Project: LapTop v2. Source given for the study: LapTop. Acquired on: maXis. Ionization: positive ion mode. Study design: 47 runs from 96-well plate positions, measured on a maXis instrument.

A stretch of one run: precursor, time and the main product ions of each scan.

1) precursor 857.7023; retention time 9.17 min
1) 129.986 | 0.428
2) 226.944 | 0.406
3) 362.922 | 0.434
4) 498.897 | 0.308
5) 515.877 | 0.503
6) 517.382 | 0.286
7) 671.431 | 0.286
8) 687.839 | 0.383
9) 757.541 | 0.297
10) 789.549 | 0.343
11) 814.540 | 0.354
12) 822.203 | 0.366
13) 826.553 | 0.286
14) 831.865 | 0.297
15) 832.189 | 0.297
16) 853.616 | 0.286
17) 854.628 | 0.434
18) 855.591 | 1.000

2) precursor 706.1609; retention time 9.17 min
1) 129.988 | 0.295
2) 158.964 | 0.316
3) 175.079 | 0.193
4) 205.921 | 0.175
5) 226.951 | 1.000
6) 227.958 | 0.214
7) 265.968 | 0.310
8) 362.928 | 0.286
9) 365.133 | 0.591
10) 430.910 | 0.430
11) 498.896 | 0.240
12) 686.147 | 0.257
13) 687.698 | 0.175
14) 701.983 | 0.257
15) 703.005 | 0.286
16) 703.510 | 0.418
17) 704.463 | 0.237
18) 704.517 | 0.260

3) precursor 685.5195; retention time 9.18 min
1) 129.986 | 0.070
2) 158.965 | 0.071
3) 194.116 | 0.060
4) 226.949 | 0.109
5) 232.287 | 0.052
6) 311.233 | 0.051
7) 375.211 | 0.056
8) 401.230 | 1.000
9) 402.236 | 0.347
10) 403.242 | 0.116
11) 431.278 | 0.088
12) 434.138 | 0.052
13) 459.662 | 0.053
14) 462.921 | 0.049
15) 619.443 | 0.057
16) 681.731 | 0.049
17) 681.798 | 0.055
18) 682.501 | 0.051

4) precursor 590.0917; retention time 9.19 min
1) 156.110 | 0.772
2) 158.970 | 1.000
3) 173.146 | 0.807
4) 226.952 | 0.842
5) 245.072 | 0.754
6) 252.876 | 0.842
7) 261.158 | 0.754
8) 275.126 | 0.772
9) 275.159 | 0.877
10) 329.212 | 0.859
11) 330.198 | 0.877
12) 459.308 | 0.895
13) 468.965 | 0.895
14) 522.520 | 0.772
15) 543.389 | 0.859
16) 550.449 | 0.772
17) 573.133 | 0.790
18) 588.544 | 0.842

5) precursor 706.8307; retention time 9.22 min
1) 197.976 | 0.133
2) 226.953 | 1.000
3) 265.963 | 0.160
4) 319.240 | 0.140
5) 362.925 | 0.303
6) 364.215 | 0.143
7) 366.136 | 0.155
8) 398.263 | 0.135
9) 443.273 | 0.138
10) 623.933 | 0.148
11) 635.531 | 0.143
12) 672.479 | 0.183
13) 691.496 | 0.175
14) 703.505 | 0.195
15) 703.565 | 0.145
16) 704.509 | 0.168
17) 704.559 | 0.135
18) 706.821 | 0.519

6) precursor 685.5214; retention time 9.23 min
1) 52.013 | 0.058
2) 217.139 | 0.062
3) 244.288 | 0.066
4) 265.962 | 0.086
5) 361.234 | 0.075
6) 377.237 | 0.099
7) 401.228 | 1.000
8) 401.301 | 0.077
9) 402.236 | 0.344
10) 402.274 | 0.074
11) 519.396 | 0.060
12) 545.351 | 0.062
13) 558.699 | 0.076
14) 565.077 | 0.076
15) 622.398 | 0.059
16) 647.906 | 0.065
17) 666.129 | 0.059
18) 666.799 | 0.079

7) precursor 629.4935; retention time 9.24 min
1) 78.054 | 0.155
2) 145.100 | 0.152
3) 179.027 | 0.135
4) 226.954 | 0.237
5) 264.003 | 0.170
6) 312.300 | 0.135
7) 315.184 | 0.167
8) 317.173 | 1.000
9) 318.177 | 0.172
10) 347.219 | 0.170
11) 348.224 | 0.146
12) 359.893 | 0.152
13) 373.218 | 0.146
14) 417.381 | 0.146
15) 590.413 | 0.172
16) 603.273 | 0.158
17) 627.530 | 0.146
18) 627.944 | 0.184

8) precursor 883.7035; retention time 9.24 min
1) 129.990 | 0.840
2) 158.962 | 0.540
3) 160.962 | 0.469
4) 226.951 | 0.982
5) 265.962 | 1.000
6) 270.982 | 0.504
7) 308.198 | 0.513
8) 362.920 | 0.655
9) 362.967 | 0.486
10) 401.944 | 0.549
11) 403.218 | 0.513
12) 602.336 | 0.743
13) 627.392 | 0.672
14) 631.437 | 0.549
15) 683.272 | 0.486
16) 725.849 | 0.486
17) 881.579 | 0.513
18) 881.628 | 0.504

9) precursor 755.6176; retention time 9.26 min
1) 191.025 | 0.340
2) 216.919 | 0.359
3) 226.952 | 1.000
4) 265.960 | 0.412
5) 278.975 | 0.366
6) 401.945 | 0.340
7) 430.918 | 0.392
8) 447.275 | 0.346
9) 456.443 | 0.366
10) 475.298 | 0.948
11) 501.272 | 0.562
12) 501.364 | 0.379
13) 503.365 | 0.418
14) 710.708 | 0.359
15) 711.378 | 0.444
16) 751.601 | 0.379
17) 753.033 | 0.542
18) 753.559 | 0.542

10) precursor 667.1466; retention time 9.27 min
1) 158.963 | 0.295
2) 160.977 | 0.256
3) 172.150 | 0.205
4) 226.949 | 1.000
5) 265.966 | 0.197
6) 311.288 | 0.315
7) 312.301 | 0.311
8) 348.973 | 0.197
9) 430.906 | 0.398
10) 529.909 | 0.201
11) 599.447 | 0.244
12) 634.427 | 0.205
13) 663.441 | 0.343
14) 663.513 | 0.201
15) 663.959 | 0.213
16) 664.488 | 0.500
17) 664.947 | 0.283
18) 665.464 | 0.283

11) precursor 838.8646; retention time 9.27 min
1) 141.153 | 0.136
2) 160.972 | 0.138
3) 226.952 | 1.000
4) 261.128 | 0.133
5) 284.993 | 0.161
6) 294.936 | 0.165
7) 362.928 | 0.459
8) 430.915 | 0.538
9) 464.911 | 0.146
10) 469.927 | 0.175
11) 498.896 | 0.323
12) 500.901 | 0.180
13) 566.886 | 0.217
14) 635.459 | 0.143
15) 653.024 | 0.141
16) 680.628 | 0.163
17) 836.904 | 0.163
18) 837.069 | 0.148

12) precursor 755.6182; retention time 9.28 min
1) 135.008 | 0.667
2) 155.065 | 0.504
3) 211.182 | 0.558
4) 226.951 | 0.820
5) 265.960 | 0.982
6) 350.278 | 0.477
7) 362.936 | 0.712
8) 365.136 | 0.684
9) 430.908 | 0.838
10) 604.715 | 0.504
11) 706.467 | 0.468
12) 711.375 | 0.937
13) 712.381 | 0.684
14) 713.393 | 0.496
15) 752.523 | 0.649
16) 752.996 | 0.793
17) 753.593 | 0.748
18) 754.021 | 1.000

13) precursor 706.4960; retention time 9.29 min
1) 107.955 | 0.230
2) 123.903 | 0.222
3) 135.008 | 0.242
4) 157.861 | 0.238
5) 158.963 | 0.607
6) 226.952 | 1.000
7) 265.964 | 0.524
8) 339.033 | 0.214
9) 348.219 | 0.317
10) 362.921 | 0.571
11) 365.133 | 0.445
12) 430.914 | 0.218
13) 435.249 | 0.306
14) 686.148 | 0.214
15) 703.504 | 0.691
16) 703.543 | 0.452
17) 704.524 | 0.325
18) 704.808 | 0.397

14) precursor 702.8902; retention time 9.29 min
1) 158.962 | 0.106
2) 226.951 | 1.000
3) 227.954 | 0.259
4) 227.974 | 0.108
5) 228.959 | 0.092
6) 362.925 | 0.339
7) 363.175 | 0.099
8) 365.136 | 0.092
9) 430.911 | 0.235
10) 481.845 | 0.101
11) 633.498 | 0.161
12) 637.410 | 0.092
13) 657.391 | 0.099
14) 666.437 | 0.113
15) 699.486 | 0.196
16) 699.524 | 0.123
17) 700.531 | 0.210
18) 700.986 | 0.106

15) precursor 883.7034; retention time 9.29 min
1) 184.888 | 0.448
2) 226.953 | 1.000
3) 226.984 | 0.504
4) 265.962 | 0.504
5) 284.996 | 0.440
6) 301.210 | 0.488
7) 414.266 | 0.448
8) 590.090 | 0.488
9) 627.378 | 0.464
10) 629.394 | 0.960
11) 633.390 | 0.440
12) 755.500 | 0.448
13) 767.590 | 0.440
14) 861.585 | 0.448
15) 880.271 | 0.464
16) 880.581 | 0.472
17) 881.592 | 0.440
18) 881.667 | 0.696

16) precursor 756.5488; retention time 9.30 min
1) 143.121 | 0.300
2) 158.963 | 0.388
3) 226.951 | 1.000
4) 362.924 | 0.383
5) 366.137 | 0.300
6) 406.748 | 0.295
7) 430.917 | 0.410
8) 432.941 | 0.312
9) 495.849 | 0.306
10) 623.003 | 0.306
11) 683.886 | 0.360
12) 733.988 | 0.360
13) 748.346 | 0.306
14) 753.464 | 0.437
15) 753.548 | 0.421
16) 754.514 | 0.383
17) 754.574 | 0.743
18) 754.998 | 0.339

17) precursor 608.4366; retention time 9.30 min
1) 118.092 | 0.554
2) 129.987 | 1.000
3) 158.959 | 0.445
4) 176.038 | 0.641
5) 191.181 | 0.489
6) 265.962 | 0.587
7) 270.976 | 0.500
8) 283.256 | 0.489
9) 298.170 | 0.500
10) 306.719 | 0.467
11) 350.218 | 0.467
12) 396.260 | 0.565
13) 503.280 | 0.576
14) 522.355 | 0.565
15) 589.411 | 0.511
16) 589.757 | 0.489
17) 606.418 | 0.598
18) 606.927 | 0.489

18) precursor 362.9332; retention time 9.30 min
1) 90.975 | 0.787
2) 158.965 | 1.000
3) 161.022 | 0.274
4) 195.979 | 0.299
5) 209.768 | 0.238
6) 221.196 | 0.238
7) 226.951 | 0.408
8) 227.027 | 0.274
9) 237.118 | 0.317
10) 243.100 | 0.250
11) 272.878 | 0.244
12) 275.172 | 0.354
13) 294.187 | 0.244
14) 297.196 | 0.281
15) 317.203 | 0.293
16) 360.229 | 0.549
17) 361.249 | 0.323
18) 361.298 | 0.274

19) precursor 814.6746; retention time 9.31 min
1) 226.950 | 0.824
2) 261.218 | 0.412
3) 345.098 | 0.397
4) 362.928 | 0.580
5) 376.252 | 0.481
6) 420.882 | 0.519
7) 527.284 | 0.420
8) 551.437 | 0.404
9) 746.193 | 0.435
10) 789.224 | 0.488
11) 795.513 | 0.473
12) 811.417 | 0.488
13) 811.561 | 0.580
14) 811.577 | 0.527
15) 811.600 | 0.687
16) 812.577 | 0.473
17) 812.641 | 1.000
18) 812.699 | 0.511

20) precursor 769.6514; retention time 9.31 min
1) 158.961 | 0.117
2) 226.951 | 1.000
3) 294.939 | 0.109
4) 359.041 | 0.090
5) 362.920 | 0.282
6) 430.914 | 0.285
7) 483.257 | 0.073
8) 498.898 | 0.156
9) 566.887 | 0.088
10) 639.385 | 0.076
11) 734.813 | 0.074
12) 756.528 | 0.077
13) 765.595 | 0.184
14) 765.960 | 0.089
15) 766.572 | 0.134
16) 767.320 | 0.077
17) 767.537 | 0.182
18) 767.591 | 0.107

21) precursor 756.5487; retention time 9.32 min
1) 226.950 | 0.964
2) 258.050 | 0.293
3) 265.960 | 1.000
4) 288.963 | 0.278
5) 488.877 | 0.303
6) 498.918 | 0.394
7) 529.360 | 0.288
8) 537.854 | 0.333
9) 706.489 | 0.308
10) 706.851 | 0.298
11) 732.212 | 0.293
12) 738.219 | 0.283
13) 748.945 | 0.374
14) 752.594 | 0.313
15) 753.537 | 0.485
16) 753.829 | 0.298
17) 754.024 | 0.313
18) 754.825 | 0.303

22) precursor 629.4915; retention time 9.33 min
1) 47.053 | 0.074
2) 132.913 | 0.063
3) 133.102 | 0.076
4) 158.964 | 0.115
5) 226.953 | 0.084
6) 233.113 | 0.090
7) 282.327 | 0.078
8) 317.023 | 0.071
9) 317.172 | 1.000
10) 318.178 | 0.207
11) 319.226 | 0.085
12) 345.204 | 0.074
13) 376.260 | 0.085
14) 417.377 | 0.081
15) 558.501 | 0.063
16) 558.558 | 0.069
17) 625.488 | 0.088
18) 627.474 | 0.108

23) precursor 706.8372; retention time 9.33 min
1) 158.961 | 0.322
2) 197.976 | 0.450
3) 226.952 | 1.000
4) 265.959 | 0.489
5) 323.049 | 0.294
6) 329.248 | 0.289
7) 348.223 | 0.272
8) 362.929 | 0.644
9) 401.932 | 0.333
10) 641.484 | 0.278
11) 677.287 | 0.283
12) 702.520 | 0.372
13) 703.506 | 0.739
14) 704.012 | 0.378
15) 704.142 | 0.272
16) 704.510 | 0.661
17) 704.806 | 0.289
18) 705.047 | 0.322

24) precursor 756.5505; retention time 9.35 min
1) 158.965 | 1.000
2) 197.984 | 0.379
3) 226.951 | 0.969
4) 362.933 | 0.472
5) 365.134 | 0.559
6) 366.191 | 0.385
7) 383.251 | 0.416
8) 401.954 | 0.441
9) 430.907 | 0.447
10) 469.259 | 0.398
11) 720.000 | 0.391
12) 727.313 | 0.373
13) 739.478 | 0.528
14) 752.552 | 0.565
15) 752.600 | 0.398
16) 753.503 | 0.770
17) 753.572 | 0.460
18) 754.715 | 0.379

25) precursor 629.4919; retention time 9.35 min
1) 98.131 | 0.106
2) 106.085 | 0.079
3) 127.037 | 0.089
4) 174.196 | 0.082
5) 192.046 | 0.085
6) 226.956 | 0.161
7) 287.149 | 0.079
8) 316.655 | 0.084
9) 317.174 | 1.000
10) 318.178 | 0.241
11) 319.227 | 0.111
12) 345.206 | 0.139
13) 347.212 | 0.104
14) 359.984 | 0.095
15) 376.306 | 0.087
16) 446.300 | 0.107
17) 532.352 | 0.092
18) 627.456 | 0.141

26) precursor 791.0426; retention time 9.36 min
1) 171.030 | 0.101
2) 204.904 | 0.098
3) 226.950 | 0.292
4) 362.929 | 0.211
5) 401.954 | 0.144
6) 430.915 | 0.129
7) 741.892 | 0.113
8) 754.834 | 0.106
9) 756.524 | 1.000
10) 757.028 | 0.575
11) 757.462 | 0.122
12) 757.528 | 0.440
13) 758.032 | 0.268
14) 787.503 | 0.147
15) 787.573 | 0.147
16) 787.596 | 0.099
17) 788.552 | 0.126
18) 789.035 | 0.124

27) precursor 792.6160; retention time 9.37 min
1) 97.031 | 0.140
2) 129.985 | 0.229
3) 146.040 | 0.130
4) 197.971 | 0.174
5) 226.953 | 0.224
6) 365.217 | 0.170
7) 483.265 | 0.133
8) 532.333 | 0.140
9) 538.370 | 0.133
10) 559.357 | 0.135
11) 721.562 | 0.133
12) 756.524 | 0.664
13) 757.027 | 0.501
14) 757.532 | 1.000
15) 779.758 | 0.152
16) 789.620 | 0.135
17) 790.063 | 0.174
18) 790.567 | 0.145

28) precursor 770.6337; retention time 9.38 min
1) 226.953 | 0.973
2) 250.243 | 0.159
3) 262.253 | 1.000
4) 294.931 | 0.180
5) 362.929 | 0.605
6) 389.226 | 0.177
7) 430.914 | 0.551
8) 498.906 | 0.363
9) 560.537 | 0.247
10) 572.541 | 0.234
11) 573.542 | 0.229
12) 574.548 | 0.202
13) 590.545 | 0.237
14) 591.557 | 0.245
15) 752.601 | 0.347
16) 767.593 | 0.271
17) 768.546 | 0.196
18) 768.580 | 0.159

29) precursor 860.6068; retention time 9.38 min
1) 158.960 | 0.141
2) 226.957 | 0.139
3) 374.237 | 0.103
4) 428.142 | 0.112
5) 499.269 | 0.101
6) 609.414 | 0.163
7) 726.025 | 0.103
8) 764.282 | 0.105
9) 792.593 | 1.000
10) 792.755 | 0.103
11) 793.599 | 0.670
12) 794.595 | 0.224
13) 827.012 | 0.114
14) 856.259 | 0.117
15) 857.588 | 0.143
16) 857.672 | 0.385
17) 858.017 | 0.132
18) 858.672 | 0.301

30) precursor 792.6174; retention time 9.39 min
1) 158.961 | 0.236
2) 185.046 | 0.152
3) 202.041 | 0.152
4) 226.950 | 0.286
5) 376.311 | 0.156
6) 383.203 | 0.117
7) 385.211 | 0.163
8) 395.247 | 0.113
9) 482.309 | 0.198
10) 525.828 | 0.115
11) 601.847 | 0.113
12) 699.113 | 0.108
13) 756.523 | 1.000
14) 757.027 | 0.451
15) 757.536 | 0.512
16) 758.028 | 0.123
17) 789.541 | 0.217
18) 790.564 | 0.290
